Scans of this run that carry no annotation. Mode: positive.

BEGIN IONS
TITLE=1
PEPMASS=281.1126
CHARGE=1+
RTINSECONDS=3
89.060 308
107.072 366
147.057 84
149.024 30
149.073 24
150.029 77
175.050 158
193.063 61
193.100 285
194.103 29
219.076 999
220.080 137
237.087 420
238.094 63
281.117 27
END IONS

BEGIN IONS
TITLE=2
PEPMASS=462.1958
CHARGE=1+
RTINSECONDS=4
99.046 249
111.045 174
129.055 75
140.072 46
149.024 42
155.072 999
156.075 85
165.939 42
173.082 98
215.095 202
217.109 46
243.126 65
310.713 45
431.189 506
432.201 185
454.273 42
END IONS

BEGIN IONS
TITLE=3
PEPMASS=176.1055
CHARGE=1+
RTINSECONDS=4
82.053 442
83.062 100
87.045 111
88.022 220
93.046 146
94.054 145
95.061 210
106.066 34
108.068 218
120.057 95
134.049 94
134.071 506
135.079 787
136.087 38
149.025 53
149.073 104
149.097 40
150.057 55
159.057 81
161.083 94
169.037 45
176.106 999
END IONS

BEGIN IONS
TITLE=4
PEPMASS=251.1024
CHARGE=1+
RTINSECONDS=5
87.045 279
89.061 237
103.076 516
121.077 113
133.087 198
147.057 57
147.102 55
149.072 181
163.124 78
175.052 392
179.999 49
189.183 51
193.061 679
194.067 81
197.119 112
207.115 56
213.024 54
251.102 999
END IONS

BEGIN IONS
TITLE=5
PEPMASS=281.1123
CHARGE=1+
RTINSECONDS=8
89.060 234
107.072 313
147.057 103
149.025 51
149.072 49
150.029 60
175.052 139
193.063 51
193.100 232
194.103 24
219.076 999
220.079 150
237.087 401
238.094 52
END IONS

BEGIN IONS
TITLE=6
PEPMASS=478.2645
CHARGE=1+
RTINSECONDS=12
111.045 60
155.070 521
173.083 105
217.110 83
252.855 51
277.264 46
433.207 999
434.218 283
478.263 598
END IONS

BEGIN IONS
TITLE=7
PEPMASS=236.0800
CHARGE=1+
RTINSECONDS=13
87.045 34
90.978 44
111.046 66
129.056 22
155.072 210
163.030 78
173.083 100
174.086 23
181.040 22
183.912 185
185.930 70
193.100 55
201.926 305
203.938 278
213.922 999
214.089 78
214.926 66
217.109 45
218.113 27
219.933 145
231.933 196
236.080 217
END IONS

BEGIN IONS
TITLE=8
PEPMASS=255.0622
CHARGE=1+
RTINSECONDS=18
112.896 989
114.893 380
158.921 37
180.904 216
186.912 22
196.878 999
198.876 150
255.060 25
END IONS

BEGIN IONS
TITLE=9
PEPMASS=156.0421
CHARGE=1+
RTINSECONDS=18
83.061 42
88.076 20
93.045 25
95.061 59
97.008 26
100.076 92
110.072 987
111.056 34
111.075 63
114.092 154
115.100 23
125.003 70
130.063 110
156.042 999
END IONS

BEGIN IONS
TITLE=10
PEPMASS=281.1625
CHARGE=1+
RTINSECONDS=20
112.896 40
114.092 471
115.095 29
158.117 138
245.186 999
246.189 140
END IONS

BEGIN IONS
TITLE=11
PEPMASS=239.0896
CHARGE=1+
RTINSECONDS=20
96.922 33
112.896 993
114.893 445
130.159 201
142.948 29
164.930 82
180.904 999
182.902 73
196.878 24
197.984 26
215.994 24
239.089 311
END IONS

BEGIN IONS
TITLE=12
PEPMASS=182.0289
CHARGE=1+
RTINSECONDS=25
90.948 25
91.055 43
113.964 175
116.966 183
119.049 116
123.044 185
130.982 161
131.974 130
136.076 494
137.079 55
141.959 27
144.997 119
147.044 98
156.997 63
158.017 44
159.013 999
159.969 63
160.014 122
161.009 45
165.054 199
165.066 145
172.952 34
END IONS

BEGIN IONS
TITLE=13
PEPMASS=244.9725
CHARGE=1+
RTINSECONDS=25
114.092 999
115.095 69
158.117 235
159.121 22
END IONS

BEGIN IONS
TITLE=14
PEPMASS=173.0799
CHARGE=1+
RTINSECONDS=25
83.050 85
84.960 123
88.969 124
90.948 129
100.076 122
101.060 139
105.935 248
111.044 169
113.964 101
114.092 450
119.002 123
123.945 491
125.961 95
128.951 695
129.055 194
146.961 850
149.940 270
149.960 87
155.070 237
156.040 191
165.007 107
173.079 999
END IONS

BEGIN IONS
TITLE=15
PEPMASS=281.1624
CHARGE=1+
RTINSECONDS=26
114.092 445
115.095 29
158.117 120
219.076 45
245.186 999
246.189 138
END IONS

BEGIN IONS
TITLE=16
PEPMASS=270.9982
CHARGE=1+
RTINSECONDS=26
80.949 51
84.961 241
100.077 50
102.972 55
103.076 40
114.092 138
123.092 999
127.088 44
132.103 49
136.063 51
156.176 76
172.953 121
186.224 77
190.966 71
210.950 41
243.008 421
249.025 214
252.922 42
260.987 64
261.014 644
262.018 61
270.999 343
END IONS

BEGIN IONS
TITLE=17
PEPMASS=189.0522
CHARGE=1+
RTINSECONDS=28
85.029 287
86.097 380
87.045 83
88.077 137
99.045 198
100.077 239
105.936 76
105.964 224
114.093 285
123.947 221
128.952 533
134.998 171
137.013 76
144.138 999
145.051 176
145.078 188
146.961 659
149.942 76
163.027 283
166.945 159
171.068 165
189.055 281
END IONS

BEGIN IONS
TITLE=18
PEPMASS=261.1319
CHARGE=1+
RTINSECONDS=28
83.050 89
85.029 29
86.097 29
89.061 28
111.045 156
112.077 45
114.092 532
116.054 41
127.076 72
129.056 108
132.104 342
136.078 104
149.023 281
155.070 999
156.076 149
158.118 235
164.932 48
173.081 333
199.991 31
216.035 90
256.887 38
261.133 538
END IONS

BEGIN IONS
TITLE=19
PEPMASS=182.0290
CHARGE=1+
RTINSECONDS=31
90.948 110
100.112 55
113.964 684
116.966 242
123.044 41
123.092 109
130.982 342
131.954 40
131.974 483
136.075 85
141.958 130
144.997 148
155.056 39
155.974 44
156.997 71
158.017 41
158.977 125
159.013 999
159.969 234
160.014 130
161.010 45
165.066 39
END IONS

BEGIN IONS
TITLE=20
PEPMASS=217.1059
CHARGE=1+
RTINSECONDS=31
83.050 62
85.029 20
85.065 11
89.024 10
89.060 45
95.050 16
101.060 59
111.044 215
112.047 17
114.092 11
127.075 22
129.055 119
141.001 19
147.065 11
155.070 403
156.073 41
172.953 25
173.081 381
174.084 42
190.963 12
199.096 40
217.105 999
END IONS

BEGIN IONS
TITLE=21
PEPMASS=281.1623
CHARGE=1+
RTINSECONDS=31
89.061 75
107.072 79
114.092 455
136.062 86
150.079 31
158.118 111
175.053 42
193.097 79
219.076 257
220.083 47
237.087 110
245.151 36
245.186 999
246.189 154
END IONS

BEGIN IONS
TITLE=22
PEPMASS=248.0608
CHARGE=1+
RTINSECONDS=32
84.961 121
102.971 77
111.045 106
112.897 111
114.091 729
115.077 108
115.096 351
116.098 123
118.087 510
129.055 110
130.051 66
136.062 761
160.124 71
192.124 71
210.925 75
210.950 157
224.930 137
224.964 999
225.968 103
226.925 74
226.956 86
244.293 76
END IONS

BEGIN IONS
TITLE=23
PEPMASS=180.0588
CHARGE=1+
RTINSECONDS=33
111.970 18
116.966 61
121.065 18
123.057 22
123.092 25
129.987 16
130.982 105
136.076 19
138.068 25
139.984 16
147.079 18
149.071 92
152.084 25
157.018 18
157.948 31
158.019 21
158.977 84
159.013 126
163.087 42
165.035 50
174.988 35
180.059 999
END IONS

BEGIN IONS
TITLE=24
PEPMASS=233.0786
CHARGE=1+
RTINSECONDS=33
85.029 347
88.023 88
100.077 33
101.061 100
111.044 228
113.964 108
128.072 36
129.055 143
131.976 80
155.072 294
171.067 118
172.952 119
173.081 599
188.927 93
190.966 80
193.930 173
199.098 33
210.952 251
211.941 163
215.091 37
217.107 836
233.082 999
END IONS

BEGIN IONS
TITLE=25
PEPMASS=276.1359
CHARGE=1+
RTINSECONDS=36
85.030 21
86.061 21
100.112 999
101.117 40
126.047 26
141.012 31
155.072 21
172.955 117
184.055 103
190.965 50
220.077 23
225.016 27
235.172 35
252.921 39
258.190 23
261.137 44
270.931 47
END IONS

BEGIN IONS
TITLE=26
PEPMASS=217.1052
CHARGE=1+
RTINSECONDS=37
83.050 37
85.065 8
89.060 31
95.049 10
100.112 8
101.060 44
101.116 7
111.044 143
112.047 11
127.075 13
129.055 80
141.000 12
155.070 261
156.074 30
172.953 13
173.081 248
174.084 28
190.965 9
194.943 10
199.096 24
200.043 8
217.105 999
END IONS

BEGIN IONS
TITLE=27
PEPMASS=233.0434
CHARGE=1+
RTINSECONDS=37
85.029 623
86.033 39
86.061 39
88.023 36
89.061 61
101.061 69
111.044 228
113.965 65
129.056 145
155.072 347
171.068 198
172.955 108
173.081 620
188.928 97
190.965 72
193.933 158
199.099 69
210.952 247
211.941 213
217.107 999
218.114 32
233.047 742
END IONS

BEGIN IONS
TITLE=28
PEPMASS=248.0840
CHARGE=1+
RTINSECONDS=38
84.961 196
87.046 115
100.077 165
103.040 126
111.045 147
114.091 999
115.095 751
116.098 228
118.088 455
129.055 182
160.125 149
196.186 120
215.092 637
221.073 143
224.930 145
224.968 720
225.046 145
226.958 189
232.075 164
END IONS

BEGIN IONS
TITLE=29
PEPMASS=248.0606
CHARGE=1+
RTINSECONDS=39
84.961 111
87.045 72
100.077 72
114.092 695
115.096 461
116.098 113
118.087 551
124.088 69
129.056 82
160.125 125
161.081 68
173.083 97
187.063 83
215.089 526
217.111 80
221.072 114
224.930 103
224.967 271
225.046 79
232.077 86
237.913 84
248.062 999
END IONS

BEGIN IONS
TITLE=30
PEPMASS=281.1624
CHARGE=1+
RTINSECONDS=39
89.061 119
107.071 118
114.092 448
158.120 115
175.052 66
193.100 96
219.076 335
220.083 56
237.087 140
245.186 999
246.189 139
271.015 26
END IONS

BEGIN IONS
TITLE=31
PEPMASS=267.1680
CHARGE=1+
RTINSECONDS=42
80.088 47
87.045 215
89.061 52
103.040 74
103.077 220
110.072 56
116.968 44
133.087 58
136.063 254
149.072 83
216.894 77
216.913 48
231.046 43
244.890 188
258.978 60
267.167 999
END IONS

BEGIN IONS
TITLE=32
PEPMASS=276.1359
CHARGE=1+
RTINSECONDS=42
100.112 999
101.116 78
132.058 23
141.012 21
172.954 23
184.052 151
186.051 22
220.075 20
235.172 21
261.135 23
END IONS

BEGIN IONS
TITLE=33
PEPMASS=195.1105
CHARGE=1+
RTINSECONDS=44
83.087 71
89.060 341
93.071 53
98.061 276
98.985 35
109.960 35
114.128 276
116.966 223
117.056 33
130.983 99
131.954 62
133.086 105
135.044 462
136.049 98
136.932 33
142.041 65
144.997 161
149.963 71
154.941 171
172.952 999
172.992 324
190.963 544
END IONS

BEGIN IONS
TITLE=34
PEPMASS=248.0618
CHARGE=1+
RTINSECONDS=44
84.961 50
88.041 44
103.040 42
114.092 342
115.077 40
115.095 250
116.098 67
118.088 209
129.056 59
143.071 33
159.123 39
173.082 39
183.016 218
193.123 48
215.092 175
221.072 69
224.967 79
225.046 68
237.910 65
248.062 999
END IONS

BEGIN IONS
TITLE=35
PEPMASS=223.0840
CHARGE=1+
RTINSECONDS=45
87.045 257
89.061 111
93.071 137
101.061 110
103.077 270
114.093 128
116.967 105
119.050 243
121.066 258
121.078 110
149.025 129
149.071 612
155.974 999
156.985 403
165.057 465
172.955 529
177.956 866
178.124 147
190.965 327
197.030 126
200.975 840
223.087 148
END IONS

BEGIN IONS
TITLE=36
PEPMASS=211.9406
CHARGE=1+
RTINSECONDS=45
80.051 184
81.071 115
83.086 83
88.076 999
94.054 181
114.056 67
114.129 179
121.077 53
124.077 55
130.123 44
149.071 401
153.104 50
167.071 50
167.083 97
172.954 64
187.918 52
188.925 284
190.965 53
193.933 201
194.083 211
205.930 183
211.944 274
END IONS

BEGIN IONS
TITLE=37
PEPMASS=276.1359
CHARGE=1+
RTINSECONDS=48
100.112 999
101.116 69
141.012 38
167.028 34
172.954 32
184.052 129
186.051 35
220.076 32
276.138 316
END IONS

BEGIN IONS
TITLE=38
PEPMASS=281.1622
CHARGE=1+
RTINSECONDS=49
88.077 79
89.061 120
107.070 94
114.092 398
158.120 92
175.052 47
193.100 137
203.026 209
219.076 340
220.083 51
221.033 104
237.087 144
245.186 999
246.189 110
END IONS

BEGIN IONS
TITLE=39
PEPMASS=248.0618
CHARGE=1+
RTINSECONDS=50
83.050 54
84.961 79
114.091 443
115.095 355
116.098 96
116.967 64
118.088 249
129.056 71
143.072 54
155.071 62
160.124 91
161.083 76
182.020 46
183.016 683
187.097 56
203.025 60
210.924 54
224.967 91
226.925 46
226.958 57
238.920 53
248.062 999
END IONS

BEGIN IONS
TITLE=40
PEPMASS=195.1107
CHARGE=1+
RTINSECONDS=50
83.087 127
89.060 297
93.071 71
97.066 34
98.060 424
107.051 32
114.128 319
116.968 176
121.030 75
125.109 34
130.983 109
133.088 119
135.044 522
136.049 103
136.932 30
142.041 111
144.998 171
149.963 30
154.942 128
172.952 999
172.995 233
190.963 623
END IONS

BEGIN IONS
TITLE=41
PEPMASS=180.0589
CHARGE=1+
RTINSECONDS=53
111.969 57
116.966 62
121.066 33
123.043 27
123.057 56
124.051 458
129.980 29
129.987 26
130.982 178
138.068 37
139.982 60
142.061 225
147.081 30
149.073 36
152.082 64
156.983 24
157.948 64
157.982 36
158.977 203
165.037 37
174.985 92
180.059 999
END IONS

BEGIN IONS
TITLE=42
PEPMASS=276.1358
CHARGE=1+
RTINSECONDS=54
100.112 999
101.116 60
132.057 36
141.010 33
167.026 26
184.052 107
185.056 23
186.050 21
220.074 30
276.136 290
END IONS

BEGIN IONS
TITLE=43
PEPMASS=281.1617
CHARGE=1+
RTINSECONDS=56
84.961 22
87.045 23
88.077 139
89.060 259
91.923 20
106.066 25
107.072 149
114.092 420
147.057 46
149.072 41
158.120 137
175.052 93
193.063 27
193.081 44
193.100 225
203.026 125
219.076 615
220.081 39
221.035 70
237.087 269
245.185 999
246.193 134
END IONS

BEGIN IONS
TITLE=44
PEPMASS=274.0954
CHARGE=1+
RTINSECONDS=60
84.961 140
100.112 999
121.029 102
125.109 342
141.061 77
149.120 91
154.943 80
172.953 86
184.054 127
190.966 129
217.108 172
232.931 110
250.941 107
252.921 154
256.903 352
270.933 153
274.097 202
END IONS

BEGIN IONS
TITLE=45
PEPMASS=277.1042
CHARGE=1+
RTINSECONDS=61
80.949 31
84.961 33
88.076 999
89.061 38
92.976 29
100.112 349
129.055 49
149.023 775
155.072 191
173.083 195
186.051 46
192.079 203
213.926 39
217.109 41
261.137 209
END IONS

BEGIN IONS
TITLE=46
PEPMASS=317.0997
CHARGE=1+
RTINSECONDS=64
104.895 134
123.093 520
124.096 176
159.066 149
191.848 152
216.123 999
217.128 162
228.159 162
273.045 190
294.871 180
END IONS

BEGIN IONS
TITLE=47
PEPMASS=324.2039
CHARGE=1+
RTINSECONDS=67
88.076 999
111.045 81
112.052 70
155.072 228
173.081 119
192.080 272
217.107 381
218.113 59
219.115 42
253.055 53
279.144 757
280.151 70
END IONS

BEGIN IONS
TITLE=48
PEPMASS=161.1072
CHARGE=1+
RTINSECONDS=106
80.946 33
98.956 13
114.971 27
115.970 27
116.966 213
133.076 9
137.987 47
138.986 52
139.982 443
146.084 29
161.107 999
END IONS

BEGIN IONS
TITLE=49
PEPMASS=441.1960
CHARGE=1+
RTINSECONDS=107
84.045 16
95.979 16
136.026 17
146.009 15
211.046 16
293.142 17
319.122 146
320.122 18
387.986 17
441.201 999
END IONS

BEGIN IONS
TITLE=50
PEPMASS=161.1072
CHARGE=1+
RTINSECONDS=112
80.946 57
98.956 31
114.971 43
115.970 48
116.966 372
119.060 131
134.974 18
137.987 89
138.986 90
139.982 761
145.039 17
146.084 31
161.107 999
END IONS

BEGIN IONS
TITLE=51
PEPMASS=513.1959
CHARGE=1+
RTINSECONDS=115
151.034 172
173.019 50
173.083 24
257.050 112
257.099 106
258.056 22
259.079 22
279.081 999
280.085 130
385.098 29
END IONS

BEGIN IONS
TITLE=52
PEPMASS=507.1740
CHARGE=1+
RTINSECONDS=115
119.003 25
163.030 208
181.040 71
273.024 28
273.064 999
274.067 124
275.073 22
291.045 29
291.075 536
292.078 66
507.174 48
END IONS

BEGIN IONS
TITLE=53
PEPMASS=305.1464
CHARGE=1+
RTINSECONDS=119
99.045 141
113.061 129
139.074 196
145.075 259
155.071 293
173.082 159
189.066 129
222.218 119
273.131 999
END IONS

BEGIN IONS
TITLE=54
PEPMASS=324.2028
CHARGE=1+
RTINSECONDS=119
88.076 999
89.080 45
102.092 51
111.045 29
173.083 37
192.076 219
193.083 27
217.110 62
262.123 36
279.145 416
280.147 88
291.148 25
END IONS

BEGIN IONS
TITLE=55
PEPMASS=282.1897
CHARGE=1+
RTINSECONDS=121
87.045 154
89.060 999
90.092 43
101.061 346
103.077 152
107.071 76
117.092 43
121.077 39
122.062 40
133.086 521
149.071 501
165.068 115
166.052 128
167.081 357
173.082 99
177.115 250
183.076 209
193.100 160
195.116 39
207.115 118
219.080 115
220.082 51
END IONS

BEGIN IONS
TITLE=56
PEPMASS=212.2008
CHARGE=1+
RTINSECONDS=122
81.071 23
83.087 30
84.961 7
86.061 6
88.076 151
93.071 7
94.054 11
95.086 8
112.112 125
113.116 7
114.056 16
114.093 8
126.093 27
130.123 133
131.127 7
152.072 21
170.084 45
177.093 7
183.152 7
193.932 8
195.105 8
212.201 999
END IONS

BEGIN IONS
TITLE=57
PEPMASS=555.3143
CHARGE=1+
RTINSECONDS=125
145.074 159
189.065 33
289.122 42
289.152 999
290.155 193
END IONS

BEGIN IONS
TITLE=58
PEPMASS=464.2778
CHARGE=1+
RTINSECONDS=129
86.097 30
108.070 24
123.092 999
124.096 78
149.071 180
167.120 35
173.094 37
271.156 267
272.161 48
297.135 117
419.226 176
420.229 70
END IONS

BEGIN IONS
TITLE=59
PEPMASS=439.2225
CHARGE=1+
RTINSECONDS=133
244.101 18
267.091 6
282.113 18
293.136 13
319.116 69
324.122 37
325.132 10
350.145 11
411.191 33
412.203 8
424.202 7
439.222 999
END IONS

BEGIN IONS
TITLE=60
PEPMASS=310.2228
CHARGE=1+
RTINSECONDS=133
75.101 46
87.045 35
89.060 26
100.076 80
103.077 20
133.087 20
192.080 20
219.116 25
237.123 118
248.139 91
249.146 23
265.166 999
266.169 189
END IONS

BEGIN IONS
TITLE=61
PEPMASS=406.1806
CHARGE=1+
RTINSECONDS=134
92.875 23
111.045 36
140.069 25
141.115 142
155.070 190
173.082 47
188.145 22
256.772 21
284.105 25
319.116 281
320.124 49
389.181 253
406.184 999
END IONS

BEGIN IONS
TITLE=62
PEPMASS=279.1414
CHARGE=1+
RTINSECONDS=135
83.051 82
88.076 286
89.060 289
100.076 149
101.061 105
103.076 164
107.072 164
111.044 219
125.109 450
129.056 124
149.025 879
150.028 108
151.098 160
155.070 604
173.081 999
174.086 98
175.053 92
193.100 134
219.076 458
237.090 150
261.133 415
262.140 89
END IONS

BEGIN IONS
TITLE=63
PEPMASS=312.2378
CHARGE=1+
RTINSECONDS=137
87.045 140
89.061 476
103.076 761
106.066 55
108.070 58
123.092 999
133.086 324
147.103 187
149.071 157
165.104 100
165.114 72
177.115 76
193.100 163
239.148 98
266.173 82
267.147 24
297.190 248
312.238 247
END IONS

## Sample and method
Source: Homo sapiens
Acquired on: Q Exactive
Preparation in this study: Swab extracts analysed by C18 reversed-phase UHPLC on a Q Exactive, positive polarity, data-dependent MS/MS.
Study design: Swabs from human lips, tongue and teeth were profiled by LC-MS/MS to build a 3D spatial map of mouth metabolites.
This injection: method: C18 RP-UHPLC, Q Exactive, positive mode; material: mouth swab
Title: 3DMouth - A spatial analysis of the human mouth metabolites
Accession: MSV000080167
